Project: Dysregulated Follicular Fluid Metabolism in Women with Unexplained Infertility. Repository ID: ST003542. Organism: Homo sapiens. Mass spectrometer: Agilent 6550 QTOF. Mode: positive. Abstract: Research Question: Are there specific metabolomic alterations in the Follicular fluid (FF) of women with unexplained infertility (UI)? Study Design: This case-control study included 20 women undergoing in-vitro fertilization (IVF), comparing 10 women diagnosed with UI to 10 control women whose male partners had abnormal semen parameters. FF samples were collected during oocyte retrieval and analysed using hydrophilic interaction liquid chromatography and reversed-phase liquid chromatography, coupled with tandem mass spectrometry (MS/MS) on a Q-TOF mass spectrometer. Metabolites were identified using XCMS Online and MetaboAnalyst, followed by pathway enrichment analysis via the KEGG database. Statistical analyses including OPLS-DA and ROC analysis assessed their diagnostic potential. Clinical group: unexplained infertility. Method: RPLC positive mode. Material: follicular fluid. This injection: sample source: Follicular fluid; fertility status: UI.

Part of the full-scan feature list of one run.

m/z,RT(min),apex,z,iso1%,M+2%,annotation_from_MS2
376.2567,12.19,3.7e4,1,23,-,
161.1311,12.19,2.1e4,1,13,-,
147.1159,12.19,1.7e4,-,-,-,
243.2088,12.19,1.6e4,1,23,-,
960.8866,12.19,1.6e4,1,53,-,
671.5698,12.23,8.9e4,1,44,20,
854.6950,12.23,3.5e4,-,-,-,PC O-42:3; C50H96NO7P [M+H]+
421.3144,12.23,2.7e4,1,29,-,
904.7169,12.23,2.0e4,-,-,-,
810.6451,12.23,1.7e4,-,-,-,
880.7136,12.29,4.1e4,-,-,-,
856.7147,12.34,1.6e4,-,-,-,
835.6617,12.46,8.1e4,1,46,-,C47H93N2NaO6P+
666.6136,12.46,4.6e4,1,46,16,C45H80NO2+
694.6469,12.50,5.0e5,1,50,16,
338.3400,12.50,2.8e5,1,23,3,
718.6449,12.50,5.8e4,1,52,-,
680.6293,12.50,3.4e4,1,47,18,
692.6290,12.55,2.9e4,1,51,-,C47H82NO2+
663.4492,12.55,1.9e4,1,48,-,
310.3081,12.55,1.7e4,1,22,-,
837.6762,12.61,6.6e4,1,44,-,C47H95N2NaO6P+
823.6601,12.61,1.7e4,-,-,-,
149.0224,12.66,1.9e4,-,-,-,
460.2661,12.98,2.6e4,1,32,-,C26H38NO6+
709.5099,13.38,2.6e4,-,-,-,
391.2815,13.52,2.2e4,-,-,-,
712.6403,14.35,1.7e4,-,-,-,
565.5631,14.44,8.7e4,-,-,-,
824.7638,14.70,2.5e4,1,48,17,
656.5779,14.70,1.7e4,-,-,-,
852.7945,14.76,2.4e4,-,-,-,
862.7796,14.76,1.8e4,1,56,-,
566.5659,14.82,3.3e4,1,20,-,
158.1527,14.82,2.9e4,-,-,-,C9H20NO+
583.5921,14.82,1.9e4,-,-,-,
537.5321,14.89,1.1e5,-,-,-,
610.6203,14.89,5.0e4,-,-,-,C38H80N3O2+
796.7327,14.89,1.6e4,-,-,-,
864.7947,14.96,2.1e4,-,-,-,
684.6095,14.96,2.1e4,-,-,-,
836.7641,15.02,2.5e4,-,-,-,
538.5350,15.09,3.8e4,1,19,-,
810.7482,15.85,1.7e4,-,-,-,
838.7789,15.93,2.1e4,-,-,-,
708.5071,15.98,5.7e4,-,-,-,
611.6232,15.98,1.9e4,1,25,-,
582.5892,16.13,4.7e4,-,-,-,
822.7485,16.27,2.4e4,-,-,-,
520.3471,16.49,2.1e4,1,30,-,
436.3390,16.65,5.0e4,1,29,-,
464.3700,16.65,3.0e4,1,35,7,
324.2145,16.65,1.9e4,1,22,11,
544.4530,16.65,1.8e4,-,-,-,
407.2667,16.65,1.7e4,1,27,-,
383.3971,16.71,1.0e5,1,24,3,
274.2721,16.71,4.1e4,1,17,-,
127.0989,16.71,3.5e4,-,-,-,
609.2765,16.71,1.6e4,1,32,-,
758.5654,16.78,1.1e5,1,42,-,PC 34:2; C42H80NO8P [M+H]+
786.5958,16.78,5.5e4,-,-,-,
784.5797,16.78,3.8e4,1,42,-,
304.2980,16.78,3.7e4,1,21,-,
782.5642,16.78,2.6e4,1,46,-,
368.4224,16.78,2.0e4,1,29,-,
524.3674,16.93,7.1e4,1,28,5,
522.3509,16.93,4.1e4,1,26,-,
343.2929,16.93,2.8e4,1,20,-,C19H39N2O3+
284.3291,16.93,2.7e4,1,21,-,
240.2304,16.93,2.0e4,1,17,-,
150.1115,16.93,1.8e4,-,-,-,
496.3374,17.02,3.2e5,1,22,3,LPC 16:0; C24H50NO7P [M+H]+
102.1270,17.02,9.9e4,-,-,-,
520.3368,17.02,9.6e4,1,27,-,LPC 18:2; C26H50NO7P [M+H]+
143.0007,17.02,2.8e4,-,-,-,
108.0803,17.02,2.4e4,1,11,-,
104.1065,17.21,2.1e4,1,8,-,
129.0991,17.29,1.7e4,1,7,-,
113.1064,17.45,2.5e4,1,8,-,
179.0647,17.54,1.6e4,-,-,-,
